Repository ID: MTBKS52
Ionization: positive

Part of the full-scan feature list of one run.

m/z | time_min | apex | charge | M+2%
117.964 | 15.36 | 2.4e1 | - | -
535.515 | 15.36 | 2.2e1 | - | -
553.557 | 15.36 | 2.1e1 | - | -
611.611 | 15.36 | 1.6e1 | - | -
447.252 | 15.36 | 1.1e1 | - | -
111.281 | 15.36 | 1.0e1 | - | -
510.493 | 15.37 | 4.3e1 | - | -
182.190 | 15.37 | 1.9e1 | - | -
520.483 | 15.38 | 3.4e1 | - | -
481.312 | 15.38 | 3.2e1 | - | -
609.610 | 15.38 | 2.6e1 | - | -
676.664 | 15.38 | 2.3e1 | - | -
258.906 | 15.38 | 1.5e1 | - | -
704.678 | 15.38 | 1.4e1 | - | -
102.507 | 15.38 | 1.0e1 | - | -
185.986 | 15.38 | 9.1e0 | - | -
564.545 | 15.39 | 5.1e1 | - | -
604.576 | 15.39 | 3.6e1 | 1 | -
621.603 | 15.39 | 2.2e1 | - | -
284.913 | 15.40 | 3.9e1 | - | -
582.577 | 15.40 | 3.6e1 | - | -
635.632 | 15.40 | 2.9e1 | - | -
494.470 | 15.40 | 2.5e1 | - | -
241.885 | 15.40 | 1.8e1 | - | -
601.542 | 15.40 | 1.5e1 | - | -
125.977 | 15.40 | 1.3e1 | - | -
765.454 | 15.40 | 1.2e1 | - | -
516.445 | 15.40 | 9.1e0 | - | -
554.551 | 15.41 | 4.7e1 | - | -
575.532 | 15.41 | 2.2e1 | - | -
716.675 | 15.41 | 2.1e1 | - | -
633.601 | 15.41 | 1.5e1 | - | -
136.024 | 15.41 | 1.0e1 | - | -
507.478 | 15.42 | 1.6e1 | - | -
501.391 | 15.42 | 1.2e1 | - | -
562.529 | 15.42 | 4.4e1 | - | -
524.515 | 15.42 | 4.2e1 | - | -
650.661 | 15.42 | 2.8e1 | - | -
537.527 | 15.42 | 2.7e1 | - | -
597.608 | 15.42 | 2.0e1 | - | -
156.993 | 15.42 | 1.7e1 | - | -
401.296 | 15.42 | 1.6e1 | - | -
100.963 | 15.42 | 1.6e1 | - | -
513.505 | 15.42 | 1.1e1 | - | -
538.535 | 15.43 | 4.5e1 | - | -
508.477 | 15.43 | 3.6e1 | - | -
660.624 | 15.43 | 2.3e1 | - | -
102.129 | 15.43 | 1.4e1 | - | -
895.409 | 15.43 | 1.1e1 | - | -
338.343 | 15.44 | 4.1e1 | - | -
453.779 | 15.44 | 3.2e1 | - | -
664.658 | 15.44 | 2.8e1 | 1 | -
612.630 | 15.44 | 1.7e1 | - | -
575.390 | 15.44 | 7.1e0 | - | -
538.523 | 15.45 | 5.1e1 | - | -
594.582 | 15.45 | 4.5e1 | - | -
610.622 | 15.45 | 3.1e1 | - | -
110.019 | 15.45 | 2.6e1 | - | -
651.651 | 15.45 | 2.6e1 | - | -
555.572 | 15.45 | 2.0e1 | - | -
566.551 | 15.46 | 4.4e1 | 1 | -
662.655 | 15.46 | 3.1e1 | - | -
553.540 | 15.46 | 3.0e1 | - | -
609.354 | 15.46 | 1.8e1 | - | -
441.331 | 15.46 | 1.1e1 | - | -
186.983 | 15.47 | 4.9e1 | - | -
554.561 | 15.47 | 4.6e1 | - | -
581.584 | 15.47 | 3.1e1 | - | -
646.612 | 15.47 | 2.9e1 | - | -
927.247 | 15.47 | 1.8e1 | - | -
115.966 | 15.47 | 4.8e1 | - | -
101.508 | 15.47 | 3.5e1 | - | -
563.532 | 15.47 | 3.2e1 | - | -
551.527 | 15.47 | 2.8e1 | - | -
158.965 | 15.47 | 1.7e1 | - | -
715.202 | 15.47 | 1.6e1 | - | -
185.987 | 15.47 | 1.4e1 | - | -
500.510 | 15.47 | 9.1e0 | - | -
616.580 | 15.48 | 3.5e1 | - | -
498.497 | 15.48 | 2.5e1 | - | -
600.535 | 15.48 | 2.5e1 | - | -
100.955 | 15.48 | 1.9e1 | - | -
645.610 | 15.48 | 1.8e1 | - | -
672.624 | 15.48 | 1.6e1 | - | -
626.653 | 15.48 | 1.1e1 | - | -
393.304 | 15.48 | 1.1e1 | - | -
562.530 | 15.49 | 4.8e1 | - | -
284.910 | 15.49 | 3.5e1 | - | -
338.336 | 15.49 | 3.0e1 | - | -
607.599 | 15.49 | 2.8e1 | - | -
117.959 | 15.49 | 1.9e1 | - | -
470.468 | 15.49 | 1.8e1 | - | -
666.696 | 15.49 | 1.5e1 | - | -
124.964 | 15.49 | 1.3e1 | - | -
125.973 | 15.49 | 1.0e1 | - | -
576.542 | 15.50 | 4.7e1 | - | -
568.574 | 15.50 | 4.4e1 | - | -
614.566 | 15.50 | 2.4e1 | - | -
690.675 | 15.50 | 2.4e1 | - | -
454.435 | 15.50 | 1.3e1 | - | -
857.544 | 15.50 | 9.1e0 | - | -
165.995 | 15.51 | 3.5e1 | - | -
635.624 | 15.51 | 2.6e1 | - | -
665.674 | 15.51 | 1.8e1 | - | -
506.467 | 15.51 | 1.7e1 | - | -
511.489 | 15.51 | 1.7e1 | - | -
535.512 | 15.51 | 1.7e1 | - | -
156.994 | 15.51 | 1.5e1 | - | -
530.469 | 15.51 | 1.3e1 | - | -
422.357 | 15.51 | 8.1e0 | - | -
606.594 | 15.52 | 4.7e1 | - | -
554.558 | 15.52 | 4.4e1 | - | -
596.603 | 15.52 | 3.7e1 | - | -
662.645 | 15.52 | 3.4e1 | - | -
602.572 | 15.52 | 3.0e1 | - | -
525.509 | 15.52 | 2.2e1 | - | -
583.601 | 15.52 | 1.7e1 | - | -
544.475 | 15.52 | 1.6e1 | - | -
759.592 | 15.52 | 1.3e1 | - | -
590.557 | 15.53 | 4.8e1 | - | -
592.581 | 15.53 | 4.6e1 | - | -
620.599 | 15.53 | 4.5e1 | - | -
566.566 | 15.53 | 5.1e1 | - | -
534.498 | 15.53 | 3.8e1 | - | -
676.676 | 15.53 | 3.0e1 | - | -
652.653 | 15.53 | 3.0e1 | - | -
631.594 | 15.53 | 3.0e1 | - | -
548.507 | 15.54 | 4.5e1 | - | -
508.477 | 15.54 | 3.8e1 | - | -
100.961 | 15.54 | 2.3e1 | - | -
102.089 | 15.54 | 1.4e1 | - | -
618.580 | 15.55 | 3.8e1 | - | -
574.529 | 15.55 | 3.6e1 | - | -
581.574 | 15.55 | 2.9e1 | - | -
103.960 | 15.55 | 2.5e1 | - | -
558.493 | 15.55 | 2.4e1 | - | -
445.330 | 15.55 | 1.7e1 | - | -
509.487 | 15.55 | 1.5e1 | - | -
641.581 | 15.55 | 1.4e1 | - | -
620.616 | 15.56 | 5.2e1 | - | -
522.492 | 15.56 | 4.5e1 | - | -
537.509 | 15.56 | 2.6e1 | - | -
511.500 | 15.56 | 2.4e1 | - | -
182.191 | 15.56 | 2.3e1 | - | -
500.501 | 15.56 | 1.4e1 | - | -
664.664 | 15.57 | 3.4e1 | - | -
606.587 | 15.58 | 4.6e1 | - | -
580.578 | 15.58 | 4.4e1 | - | -
648.643 | 15.58 | 4.3e1 | - | -
567.568 | 15.58 | 3.6e1 | - | -
602.551 | 15.58 | 3.5e1 | - | -
539.532 | 15.58 | 3.0e1 | - | -
621.603 | 15.58 | 3.0e1 | - | -
577.539 | 15.58 | 3.0e1 | - | -
625.633 | 15.58 | 2.0e1 | - | -
928.249 | 15.58 | 1.2e1 | - | -
102.131 | 15.58 | 1.0e1 | - | -
473.342 | 15.58 | 9.1e0 | - | -
582.586 | 15.58 | 4.3e1 | - | -
526.523 | 15.58 | 3.8e1 | - | -
673.648 | 15.58 | 1.7e1 | - | -
471.339 | 15.58 | 1.4e1 | - | -
545.463 | 15.58 | 1.2e1 | - | -
510.496 | 15.59 | 4.4e1 | - | -
588.546 | 15.59 | 4.1e1 | - | -
662.647 | 15.59 | 3.0e1 | - | -
603.556 | 15.59 | 2.5e1 | - | -
715.194 | 15.59 | 2.2e1 | - | -
634.617 | 15.60 | 4.3e1 | - | -
546.496 | 15.60 | 3.2e1 | - | -
605.575 | 15.60 | 3.2e1 | - | -
597.609 | 15.60 | 2.0e1 | - | -
637.649 | 15.60 | 2.0e1 | - | -
672.640 | 15.60 | 1.9e1 | - | -
643.590 | 15.60 | 1.7e1 | - | -
136.023 | 15.60 | 1.5e1 | - | -
699.623 | 15.60 | 9.1e0 | - | -
616.563 | 15.61 | 4.3e1 | - | -
498.490 | 15.61 | 2.5e1 | - | -
591.550 | 15.61 | 2.1e1 | - | -
702.686 | 15.61 | 1.7e1 | - | -
125.977 | 15.61 | 1.0e1 | - | -
145.959 | 15.62 | 4.0e1 | - | -
522.500 | 15.62 | 3.9e1 | - | -
560.506 | 15.62 | 3.3e1 | - | -
686.648 | 15.62 | 2.5e1 | - | -
149.024 | 15.62 | 1.3e1 | - | -
607.590 | 15.63 | 3.5e1 | - | -
670.622 | 15.64 | 2.4e1 | - | -
105.956 | 15.64 | 1.6e1 | - | -
594.594 | 15.64 | 5.3e1 | 1 | -
636.635 | 15.64 | 5.1e1 | - | -
574.532 | 15.64 | 3.8e1 | - | -
644.597 | 15.64 | 3.4e1 | 1 | -
646.629 | 15.64 | 3.2e1 | - | -
453.784 | 15.64 | 2.9e1 | - | -
537.518 | 15.64 | 2.4e1 | - | -
103.955 | 15.64 | 2.0e1 | - | -
470.476 | 15.64 | 1.8e1 | - | -
602.546 | 15.65 | 3.7e1 | - | -
142.994 | 15.65 | 3.3e1 | - | -
547.502 | 15.65 | 1.7e1 | - | -
507.481 | 15.65 | 1.3e1 | - | -
527.531 | 15.65 | 1.3e1 | - | -
561.518 | 15.66 | 2.2e1 | - | -
521.473 | 15.66 | 1.9e1 | - | -
861.459 | 15.66 | 1.5e1 | - | -
481.444 | 15.66 | 1.2e1 | - | -
165.990 | 15.67 | 3.0e1 | - | -
614.564 | 15.67 | 2.7e1 | - | -
639.647 | 15.67 | 1.8e1 | - | -
758.583 | 15.67 | 1.7e1 | - | -
548.513 | 15.68 | 4.7e1 | 1 | -
619.604 | 15.68 | 2.5e1 | - | -
558.504 | 15.68 | 2.4e1 | - | -
112.086 | 15.68 | 2.0e1 | - | -
570.581 | 15.68 | 2.0e1 | - | -
516.431 | 15.68 | 1.0e1 | - | -
182.967 | 15.69 | 5.2e1 | - | -
634.623 | 15.69 | 4.2e1 | - | -
526.530 | 15.69 | 4.1e1 | - | -
632.591 | 15.69 | 4.0e1 | - | -
621.595 | 15.69 | 3.1e1 | - | -
635.611 | 15.69 | 2.8e1 | - | -
101.008 | 15.69 | 2.4e1 | - | -
223.987 | 15.69 | 3.5e1 | - | -
522.491 | 15.70 | 4.4e1 | - | -
588.536 | 15.70 | 4.3e1 | - | -
672.627 | 15.70 | 3.0e1 | - | -
542.549 | 15.70 | 2.9e1 | - | -
688.680 | 15.70 | 2.5e1 | - | -
706.688 | 15.70 | 2.3e1 | - | -
653.668 | 15.70 | 1.9e1 | - | -
380.336 | 15.70 | 1.2e1 | - | -
707.492 | 15.70 | 1.2e1 | - | -
165.997 | 15.71 | 2.3e1 | - | -
583.578 | 15.71 | 1.9e1 | - | -
795.545 | 15.71 | 1.3e1 | - | -
494.820 | 15.71 | 9.4e0 | - | -
608.608 | 15.72 | 5.3e1 | - | -
508.489 | 15.72 | 3.0e1 | - | -
575.529 | 15.72 | 2.9e1 | - | -
611.629 | 15.72 | 2.3e1 | - | -
399.312 | 15.72 | 1.3e1 | - | -
622.623 | 15.73 | 5.1e1 | - | -
588.547 | 15.73 | 4.9e1 | - | -
284.909 | 15.73 | 2.8e1 | - | -
556.568 | 15.73 | 2.3e1 | - | -
573.494 | 15.73 | 2.2e1 | - | -
680.669 | 15.73 | 2.2e1 | - | -
704.690 | 15.73 | 2.0e1 | - | -
533.478 | 15.73 | 1.9e1 | - | -
638.643 | 15.74 | 4.4e1 | - | -
602.560 | 15.74 | 4.2e1 | - | -
632.605 | 15.74 | 4.1e1 | - | -
676.672 | 15.75 | 3.6e1 | - | -
553.541 | 15.75 | 3.3e1 | - | -
682.630 | 15.75 | 2.4e1 | - | -
547.487 | 15.75 | 2.3e1 | - | -
620.599 | 15.75 | 5.1e1 | 1 | -
536.520 | 15.75 | 5.0e1 | - | -
579.554 | 15.75 | 3.5e1 | - | -
763.455 | 15.75 | 2.8e1 | - | -
589.535 | 15.75 | 2.6e1 | - | -
688.657 | 15.75 | 2.4e1 | - | -
541.545 | 15.75 | 2.3e1 | - | -
656.606 | 15.75 | 2.0e1 | - | -
424.345 | 15.75 | 1.7e1 | - | -
495.481 | 15.75 | 1.5e1 | - | -
510.495 | 15.76 | 4.2e1 | 1 | -
642.597 | 15.76 | 3.0e1 | - | -
182.188 | 15.76 | 1.9e1 | - | -
537.509 | 15.77 | 3.2e1 | - | -
639.162 | 15.77 | 1.3e1 | - | -
624.633 | 15.78 | 4.6e1 | - | -
577.550 | 15.78 | 3.3e1 | - | -
600.535 | 15.78 | 2.8e1 | - | -
142.989 | 15.78 | 2.7e1 | - | -
584.503 | 15.78 | 2.1e1 | - | -
677.669 | 15.78 | 2.0e1 | - | -
734.762 | 15.78 | 1.2e1 | - | -
591.567 | 15.79 | 3.7e1 | - | -
534.501 | 15.79 | 3.5e1 | - | -
617.575 | 15.79 | 3.0e1 | - | -
138.979 | 15.79 | 1.8e1 | - | -
716.688 | 15.79 | 1.4e1 | - | -
117.959 | 15.79 | 8.1e0 | - | -
535.483 | 15.80 | 2.3e1 | - | -
714.670 | 15.80 | 2.2e1 | - | -
101.507 | 15.80 | 2.0e1 | - | -
654.585 | 15.80 | 1.9e1 | - | -
146.984 | 15.80 | 3.3e1 | - | -
560.517 | 15.80 | 3.1e1 | - | -
555.555 | 15.80 | 2.6e1 | - | -
527.517 | 15.80 | 1.7e1 | - | -
556.450 | 15.80 | 1.5e1 | - | -
574.518 | 15.81 | 4.0e1 | - | -
165.989 | 15.81 | 1.9e1 | - | -
928.220 | 15.81 | 1.6e1 | - | -
634.621 | 15.82 | 4.3e1 | - | -
610.612 | 15.82 | 4.1e1 | - | -
520.475 | 15.82 | 2.8e1 | - | -
686.621 | 15.82 | 2.7e1 | - | -
512.513 | 15.83 | 4.2e1 | - | -
644.596 | 15.83 | 3.7e1 | - | -
567.556 | 15.83 | 3.2e1 | - | -
586.532 | 15.83 | 2.8e1 | - | -
101.013 | 15.83 | 1.7e1 | - | -
105.958 | 15.83 | 8.1e0 | - | -
593.575 | 15.84 | 3.7e1 | - | -
607.590 | 15.84 | 3.2e1 | - | -
575.516 | 15.84 | 2.5e1 | - | -
558.487 | 15.84 | 2.0e1 | - | -
655.587 | 15.84 | 2.0e1 | - | -
588.537 | 15.85 | 4.8e1 | - | -
581.575 | 15.85 | 3.9e1 | - | -
652.668 | 15.85 | 3.1e1 | - | -
506.465 | 15.85 | 2.0e1 | - | -
611.642 | 15.85 | 1.8e1 | - | -
679.674 | 15.85 | 1.8e1 | - | -
429.255 | 15.85 | 7.5e0 | - | -
551.519 | 15.86 | 3.2e1 | - | -
927.232 | 15.86 | 2.8e1 | - | -
639.643 | 15.86 | 2.4e1 | - | -
644.607 | 15.86 | 3.6e1 | - | -
526.540 | 15.86 | 3.5e1 | - | -
508.477 | 15.86 | 3.5e1 | - | -
549.510 | 15.86 | 3.1e1 | - | -
496.488 | 15.86 | 2.4e1 | - | -
761.578 | 15.86 | 7.1e0 | - | -
602.554 | 15.87 | 4.9e1 | - | -
186.985 | 15.87 | 2.5e1 | - | -
112.088 | 15.87 | 2.2e1 | - | -
101.511 | 15.87 | 1.6e1 | - | -
559.491 | 15.87 | 1.5e1 | - | -
641.582 | 15.87 | 1.3e1 | - | -
662.646 | 15.88 | 4.4e1 | - | -
664.668 | 15.88 | 4.2e1 | - | -
621.598 | 15.88 | 3.5e1 | - | -
595.596 | 15.88 | 3.3e1 | - | -
508.488 | 15.88 | 3.3e1 | - | -
556.575 | 15.88 | 2.4e1 | - | -
708.502 | 15.88 | 2.0e1 | - | -
928.236 | 15.88 | 1.4e1 | - | -
795.531 | 15.88 | 1.3e1 | - | -
458.468 | 15.88 | 1.1e1 | - | -
650.646 | 15.89 | 4.3e1 | - | -
182.963 | 15.89 | 4.1e1 | - | -
140.998 | 15.89 | 3.8e1 | - | -
607.583 | 15.89 | 3.6e1 | - | -
676.665 | 15.89 | 2.9e1 | - | -
357.262 | 15.89 | 2.9e1 | - | -
145.957 | 15.89 | 2.7e1 | - | -
703.671 | 15.89 | 2.3e1 | - | -
651.658 | 15.89 | 2.2e1 | - | -
518.475 | 15.89 | 2.0e1 | - | -
732.735 | 15.89 | 1.2e1 | - | -
717.680 | 15.89 | 1.2e1 | - | -
124.089 | 15.89 | 9.1e0 | - | -
554.549 | 15.90 | 5.2e1 | - | -
660.633 | 15.90 | 4.3e1 | - | -
630.588 | 15.90 | 4.2e1 | - | -
642.593 | 15.90 | 3.1e1 | - | -
498.497 | 15.90 | 3.0e1 | - | -
532.464 | 15.90 | 2.6e1 | - | -
582.588 | 15.91 | 5.3e1 | - | -
648.629 | 15.91 | 4.6e1 | - | -
567.563 | 15.91 | 4.2e1 | - | -
589.530 | 15.91 | 2.7e1 | - | -
704.694 | 15.91 | 2.5e1 | - | -
480.458 | 15.91 | 1.9e1 | - | -
453.780 | 15.91 | 1.4e1 | - | -
674.651 | 15.91 | 3.9e1 | - | -
635.620 | 15.91 | 3.2e1 | - | -
569.568 | 15.91 | 2.8e1 | - | -
537.501 | 15.91 | 2.5e1 | - | -
654.602 | 15.91 | 2.5e1 | - | -
573.507 | 15.91 | 2.2e1 | - | -
577.388 | 15.91 | 1.1e1 | - | -
575.393 | 15.91 | 1.0e1 | - | -
543.467 | 15.91 | 9.7e0 | - | -
140.995 | 15.92 | 4.2e1 | - | -
395.211 | 15.92 | 3.1e1 | - | -
702.674 | 15.92 | 3.0e1 | - | -
730.683 | 15.92 | 2.3e1 | - | -
756.703 | 15.92 | 1.4e1 | - | -
625.516 | 15.92 | 9.1e0 | - | -
688.664 | 15.93 | 3.3e1 | - | -
429.310 | 15.93 | 2.0e1 | - | -
649.637 | 15.94 | 3.0e1 | - | -
443.327 | 15.94 | 2.3e1 | - | -
115.965 | 15.94 | 1.7e1 | - | -
101.509 | 15.94 | 1.3e1 | - | -
543.570 | 15.94 | 1.2e1 | - | -
540.552 | 15.95 | 4.6e1 | - | -
534.498 | 15.95 | 3.9e1 | - | -
686.655 | 15.95 | 3.3e1 | - | -
647.623 | 15.95 | 3.1e1 | - | -
663.643 | 15.95 | 2.4e1 | - | -
605.572 | 15.96 | 4.8e1 | - | -
